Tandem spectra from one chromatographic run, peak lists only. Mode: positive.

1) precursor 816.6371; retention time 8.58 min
798.6898 [55]
758.5622 [73]
195.0361 [552]
185.0763 [132]
184.0734 [999]

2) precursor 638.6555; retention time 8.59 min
638.6476 [999]
621.3285 [93]
621.3000 [197]
620.6408 [62]
620.6187 [217]
603.5302 [712]
578.9727 [32]
565.2390 [41]
509.2096 [42]
339.2885 [459]
337.2877 [29]
59.0625 [71]

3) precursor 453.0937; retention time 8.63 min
259.0649 [999]
217.0151 [324]

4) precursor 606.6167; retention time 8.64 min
606.6102 [999]
588.6061 [360]
340.3575 [124]
284.2941 [56]
266.2838 [306]

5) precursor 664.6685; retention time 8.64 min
664.6674 [999]
646.6369 [159]
629.5370 [16]
628.6278 [12]
606.6218 [30]
280.2896 [12]
279.2872 [29]
278.2831 [21]
59.0628 [182]

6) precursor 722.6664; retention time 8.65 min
722.6632 [999]
705.5942 [10]
705.5599 [18]
705.4919 [39]
687.5501 [13]
668.5261 [10]
662.5063 [122]
607.5637 [51]
605.6199 [15]
581.5369 [13]
579.3549 [12]
432.3518 [15]
404.3177 [34]
377.2321 [11]
369.3490 [167]
323.2200 [10]
322.2147 [46]
321.2074 [53]
305.1832 [11]
301.2150 [11]
282.2780 [43]
100.1128 [240]
83.0872 [14]
59.0634 [30]

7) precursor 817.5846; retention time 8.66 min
817.5751 [206]
759.5642 [70]
195.0359 [884]
186.0777 [65]
185.0763 [206]
184.0729 [999]
116.9676 [41]

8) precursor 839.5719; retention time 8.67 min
839.5731 [659]
780.6165 [177]
774.5522 [41]
645.5413 [999]
217.0177 [391]
184.0743 [67]

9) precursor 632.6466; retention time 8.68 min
614.6215 [999]
366.3720 [50]
284.2928 [105]
268.2986 [97]
266.2845 [725]
263.2554 [57]

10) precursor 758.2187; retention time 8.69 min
758.2189 [999]
503.1016 [112]
429.0883 [106]
415.0359 [47]
355.0697 [52]
341.0182 [80]
326.9649 [20]
299.0625 [13]
281.0505 [172]
221.0844 [31]
184.0732 [307]
147.0656 [15]

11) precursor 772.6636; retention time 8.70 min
770.1216 [51]
755.6582 [69]
755.6270 [190]
737.6634 [71]
737.6308 [542]
712.5289 [240]
712.4993 [456]
710.6104 [61]
690.6302 [132]
649.5095 [104]
635.5421 [48]
607.5590 [392]
471.3695 [260]
453.3601 [85]
397.3320 [999]
359.3266 [52]
359.3111 [44]
341.3072 [785]
323.2287 [58]
187.0945 [48]
184.0733 [446]

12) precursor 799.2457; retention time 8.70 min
799.2491 [43]
605.0714 [349]
587.0575 [61]
411.0464 [999]
217.0181 [614]

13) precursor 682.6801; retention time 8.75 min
682.6794 [999]
680.4553 [10]
665.4581 [194]
665.4180 [15]
664.6806 [9]
664.6406 [12]
664.5860 [9]
647.5939 [14]
646.6410 [9]
637.6154 [39]
624.6450 [10]
624.6289 [16]
619.6442 [28]
619.6207 [112]
618.6262 [14]
609.3964 [76]
608.4030 [9]
606.6315 [14]
601.6151 [9]
553.3384 [36]
553.3184 [13]
497.2920 [14]
497.2709 [18]
496.2672 [21]
493.3854 [11]
370.3551 [9]
369.3516 [31]
367.3255 [11]
282.2767 [10]
265.2637 [18]
264.2693 [37]
59.0629 [124]

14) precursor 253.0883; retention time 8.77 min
253.0889 [121]
195.0368 [999]
134.9782 [62]
116.9689 [751]
59.0633 [420]

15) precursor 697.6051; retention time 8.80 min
697.5964 [673]
680.5682 [139]
582.5562 [104]
370.3546 [999]
369.3496 [710]
312.2253 [72]
311.2241 [122]
294.2099 [66]
293.2151 [98]
59.0623 [102]

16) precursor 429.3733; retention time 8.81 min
429.3733 [999]
411.3725 [12]
401.3622 [12]
401.3376 [22]
383.3497 [27]
383.3329 [35]
383.3225 [30]
371.0507 [190]
369.0361 [23]
353.0544 [9]
329.0093 [40]
303.2348 [26]
275.1955 [23]
237.0853 [11]
235.0717 [22]
233.1554 [18]
219.1437 [33]
205.1224 [32]
201.1312 [25]
195.0363 [100]
193.0610 [13]
191.1092 [29]
189.1271 [11]
187.1492 [10]
179.1007 [10]
177.0902 [28]
175.1090 [16]
165.0902 [198]
163.1240 [9]
163.1114 [39]
149.0952 [34]
145.1014 [9]
134.9807 [9]
116.9663 [23]
71.0889 [9]
59.0644 [11]

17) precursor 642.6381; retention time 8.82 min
625.5745 [51]
607.5637 [959]
341.3048 [999]

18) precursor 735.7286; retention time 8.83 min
735.7205 [470]
647.5627 [58]
636.6247 [276]
618.6117 [999]
600.6108 [80]
264.2668 [189]
184.0735 [52]

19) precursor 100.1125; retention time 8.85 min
100.1147 [506]
83.0877 [703]
55.0575 [999]
53.0419 [53]

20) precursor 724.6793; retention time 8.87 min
724.6796 [999]
664.5205 [206]
324.2280 [64]
323.2250 [84]
100.1132 [533]
83.0870 [34]

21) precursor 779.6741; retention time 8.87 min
762.6353 [182]
761.6511 [135]
744.6226 [999]
743.5972 [86]
738.5173 [346]
732.5739 [133]
726.6304 [110]
726.6069 [120]
726.5491 [116]
726.5150 [161]
721.6064 [85]
720.5009 [85]
649.5612 [45]
647.5520 [83]
492.3246 [65]
474.3287 [211]
473.3239 [94]
462.3056 [100]
461.3093 [75]
338.1983 [54]
237.0460 [43]
222.0453 [91]
221.0530 [132]
193.0171 [65]
100.1137 [103]

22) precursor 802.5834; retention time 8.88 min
802.5861 [150]
785.5521 [108]
483.3853 [121]
427.2485 [999]
359.3156 [629]
341.3041 [505]
267.2674 [74]
184.0729 [286]

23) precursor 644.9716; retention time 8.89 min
609.5688 [999]
608.5677 [46]
607.5655 [59]
343.3118 [205]
342.3089 [290]
341.3054 [147]

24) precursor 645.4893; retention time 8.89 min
610.5728 [999]
609.5715 [128]
608.5677 [86]
344.3144 [76]
343.3122 [151]
342.3093 [133]
341.3051 [50]

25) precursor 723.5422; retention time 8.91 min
723.5425 [999]
706.5006 [38]
663.5176 [484]
379.2526 [37]
341.2361 [43]
323.2255 [322]

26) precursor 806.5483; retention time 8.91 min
804.0027 [54]
746.5242 [999]
648.5685 [77]
648.5465 [97]
430.2408 [46]
406.2314 [82]
405.2195 [110]
323.2243 [93]
184.0722 [373]

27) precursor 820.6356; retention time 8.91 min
196.0398 [164]
195.0364 [999]
116.9682 [53]

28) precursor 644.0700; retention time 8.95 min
609.5731 [449]
608.5661 [999]
607.5655 [52]
342.3093 [322]
341.3056 [267]

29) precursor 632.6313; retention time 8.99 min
632.6299 [999]
614.6219 [164]
602.6187 [43]
368.3891 [26]
282.2799 [119]
264.2693 [589]
252.2692 [73]

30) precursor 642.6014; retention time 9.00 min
642.5984 [65]
625.5735 [54]
609.5546 [64]
609.3690 [87]
609.1777 [103]
608.9662 [59]
608.6012 [61]
607.5610 [999]
605.6224 [44]
341.3044 [376]
267.2690 [48]

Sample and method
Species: Homo sapiens
Sample: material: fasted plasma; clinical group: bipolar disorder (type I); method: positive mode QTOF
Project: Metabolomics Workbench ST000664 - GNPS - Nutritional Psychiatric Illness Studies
